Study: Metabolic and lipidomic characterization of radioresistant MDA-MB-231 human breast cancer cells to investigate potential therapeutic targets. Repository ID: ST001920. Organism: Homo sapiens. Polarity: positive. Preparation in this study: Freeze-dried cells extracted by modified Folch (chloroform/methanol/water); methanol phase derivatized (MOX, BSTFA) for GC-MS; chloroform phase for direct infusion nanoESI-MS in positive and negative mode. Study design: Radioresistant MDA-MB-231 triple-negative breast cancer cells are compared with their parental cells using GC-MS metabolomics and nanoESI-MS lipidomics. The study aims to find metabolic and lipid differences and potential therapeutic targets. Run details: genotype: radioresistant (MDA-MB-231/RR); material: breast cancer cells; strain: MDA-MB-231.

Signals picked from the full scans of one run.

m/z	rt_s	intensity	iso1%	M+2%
616.9	27	1.7e4	-	-
810.5	27	2.3e4	-	-
508.6	27	2.3e4	-	-
1058.7	27	2.1e4	41	-
1014.6	27	1.9e4	-	-
826.2	27	1.9e4	64	-
1168.2	27	1.7e4	-	-
672.0	27	1.6e4	-	-
792.5	28	1.9e4	54	-
816.9	28	2.6e4	-	-
795.6	28	2.2e4	-	-
576.3	28	1.9e4	-	-
772.7	28	1.9e4	-	-
747.0	28	1.9e4	-	-
773.5	28	1.9e4	-	-
585.5	28	1.8e4	-	-
564.5	28	1.8e4	-	-
775.2	28	2.6e4	-	-
562.8	28	2.0e4	-	-
746.2	28	2.0e4	-	-
812.4	28	1.8e4	-	-
830.9	28	1.8e4	-	-
578.7	28	3.1e4	-	-
624.9	28	2.5e4	-	-
590.4	28	2.0e4	-	-
640.4	28	2.0e4	-	-
830.6	28	1.7e4	-	-
719.4	28	1.7e4	-	-
1035.6	28	2.6e4	92	-
576.5	28	2.5e4	-	-
1044.0	28	1.7e4	-	-
781.5	28	1.6e4	-	-
837.5	28	1.6e4	-	-
757.9	28	2.5e4	-	-
624.9	28	2.1e4	-	-
593.3	28	2.1e4	-	-
827.0	28	1.7e4	84	-
826.6	28	1.7e4	-	-
810.5	28	2.9e4	-	-
762.3	28	2.6e4	-	-
808.4	28	2.6e4	-	-
832.1	28	2.3e4	-	-
704.4	28	2.0e4	-	-
813.5	28	2.0e4	-	-
670.7	28	1.8e4	-	-
576.9	28	2.4e4	-	-
1042.5	28	1.9e4	-	-
684.2	28	1.8e4	-	-
586.1	28	1.7e4	-	-
780.4	29	2.1e4	-	-
627.1	29	2.0e4	-	-
794.9	29	1.7e4	-	-
1008.5	29	1.7e4	-	-
532.3	29	2.6e4	-	-
578.2	29	2.3e4	-	-
985.1	29	2.0e4	-	-
626.9	29	2.0e4	-	-
606.9	29	1.8e4	-	-
811.4	29	1.7e4	-	-
793.2	29	1.7e4	-	-
724.4	29	1.8e4	-	-
814.4	29	2.3e4	-	-
748.3	29	1.9e4	-	-
832.8	29	1.9e4	-	-
1042.8	29	1.8e4	-	-
614.2	29	1.7e4	-	-
768.0	29	1.6e4	-	-
768.5	29	3.0e4	-	-
608.9	29	2.7e4	-	-
808.5	29	2.5e4	-	-
685.1	29	2.3e4	-	-
747.5	29	2.1e4	-	-
735.4	29	1.7e4	-	-
508.8	29	2.3e4	-	-
730.4	29	2.0e4	-	-
686.2	29	1.9e4	-	-
523.0	29	1.7e4	-	-
790.7	29	1.7e4	-	-
776.7	29	2.0e4	-	-
876.5	29	1.8e4	-	-
735.8	29	1.8e4	-	-
775.4	29	2.4e4	-	-
607.7	29	2.2e4	-	-
480.6	29	2.0e4	-	-
896.5	29	1.9e4	-	-
1041.7	29	1.8e4	-	-
531.8	30	2.5e4	-	-
986.3	30	2.1e4	54	-
563.1	30	3.0e4	57	-
816.0	30	2.6e4	-	-
744.4	30	2.3e4	51	-
1054.7	30	2.0e4	-	-
611.7	30	1.9e4	-	-
750.3	30	1.8e4	-	-
1127.2	30	1.7e4	-	-
813.8	30	1.9e4	-	-
897.2	30	1.8e4	-	-
799.7	30	2.3e4	-	-
641.0	30	2.0e4	-	-
1034.3	30	2.0e4	-	-
